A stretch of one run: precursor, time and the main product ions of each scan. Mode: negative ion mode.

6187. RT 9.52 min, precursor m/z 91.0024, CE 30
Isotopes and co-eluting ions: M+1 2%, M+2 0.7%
(86.3557) 100, (81.2289) 100

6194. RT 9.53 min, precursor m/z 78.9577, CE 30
(78.9577) 100

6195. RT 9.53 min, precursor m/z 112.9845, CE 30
(106.8252) 73, (102.5299) 67, (97.7676) 62, (68.9943) 100, (62.8002) 58,
(55.4539) 59, (53.5655) 72

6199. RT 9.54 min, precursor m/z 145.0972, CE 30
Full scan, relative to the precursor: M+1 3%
(145.0973) 100, (127.0500) 9, (109.0049) 6, (105.0560) 7

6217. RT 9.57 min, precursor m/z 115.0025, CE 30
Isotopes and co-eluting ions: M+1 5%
(115.0032) 7, (71.0125) 100, (57.8965) 5, (53.0401) 4

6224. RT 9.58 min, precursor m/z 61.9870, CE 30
(61.9870) 100

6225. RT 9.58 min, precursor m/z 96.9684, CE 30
(96.9684) 15, (78.9578) 100

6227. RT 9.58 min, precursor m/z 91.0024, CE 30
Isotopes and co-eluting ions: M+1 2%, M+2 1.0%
(88.7905) 100

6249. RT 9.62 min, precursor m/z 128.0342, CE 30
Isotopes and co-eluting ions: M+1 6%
(128.0343) 100, (65.8030) 3

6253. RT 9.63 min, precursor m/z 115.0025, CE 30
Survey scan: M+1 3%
(80.6608) 5, (79.2783) 6, (71.0126) 100

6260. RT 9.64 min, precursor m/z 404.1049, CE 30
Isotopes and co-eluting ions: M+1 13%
(61.9870) 100

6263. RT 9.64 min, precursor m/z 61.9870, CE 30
(61.9870) 100

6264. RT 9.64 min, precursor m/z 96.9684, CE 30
(96.9684) 16, (78.9578) 100

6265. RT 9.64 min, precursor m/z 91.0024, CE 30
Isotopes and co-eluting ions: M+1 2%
(52.5145) 100

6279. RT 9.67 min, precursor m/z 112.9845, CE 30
(107.7919) 100, (87.6120) 91, (75.6846) 78, (53.3655) 73

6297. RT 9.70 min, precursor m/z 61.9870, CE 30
(61.9870) 100

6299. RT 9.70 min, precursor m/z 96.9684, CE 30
(96.9684) 16, (78.9578) 100

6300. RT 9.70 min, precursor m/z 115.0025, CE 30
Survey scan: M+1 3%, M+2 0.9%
(115.0027) 10, (71.0125) 100, (69.0029) 6

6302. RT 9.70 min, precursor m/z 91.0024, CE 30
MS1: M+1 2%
(72.2940) 99, (52.3143) 97, (51.3329) 100

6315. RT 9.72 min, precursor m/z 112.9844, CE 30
(85.0281) 20, (79.9558) 100, (68.9944) 12

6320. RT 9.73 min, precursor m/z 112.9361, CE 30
(112.9361) 100, (85.0283) 2, (79.9561) 15, (68.9945) 1

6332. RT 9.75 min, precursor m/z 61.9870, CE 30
(61.9870) 100

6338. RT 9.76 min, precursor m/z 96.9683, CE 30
(96.9684) 16, (78.9578) 100

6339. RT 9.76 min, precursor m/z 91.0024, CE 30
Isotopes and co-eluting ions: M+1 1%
(87.9721) 90, (79.6685) 95, (63.3255) 100, (56.1133) 91

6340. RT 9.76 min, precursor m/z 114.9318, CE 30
(114.9319) 100, (81.9605) 1, (81.9517) 5, (79.9561) 6, (71.0125) 6

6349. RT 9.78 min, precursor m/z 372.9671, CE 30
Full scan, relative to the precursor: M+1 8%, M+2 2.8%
(112.9361) 100

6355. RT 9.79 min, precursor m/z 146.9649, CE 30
(129.0190) 8, (87.0076) 49, (85.0281) 29, (61.9871) 100

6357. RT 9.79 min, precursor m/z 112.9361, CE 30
(112.9361) 100, (79.9561) 17

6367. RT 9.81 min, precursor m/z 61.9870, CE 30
(61.9870) 100

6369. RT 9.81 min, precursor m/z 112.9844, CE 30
(85.0282) 4, (79.9560) 100

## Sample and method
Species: Arabidopsis thaliana
MS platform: Thermo Q Exactive HF hybrid Orbitrap
Sample: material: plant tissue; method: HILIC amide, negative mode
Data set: Arabidopsis Nit1 knockout metabolomics
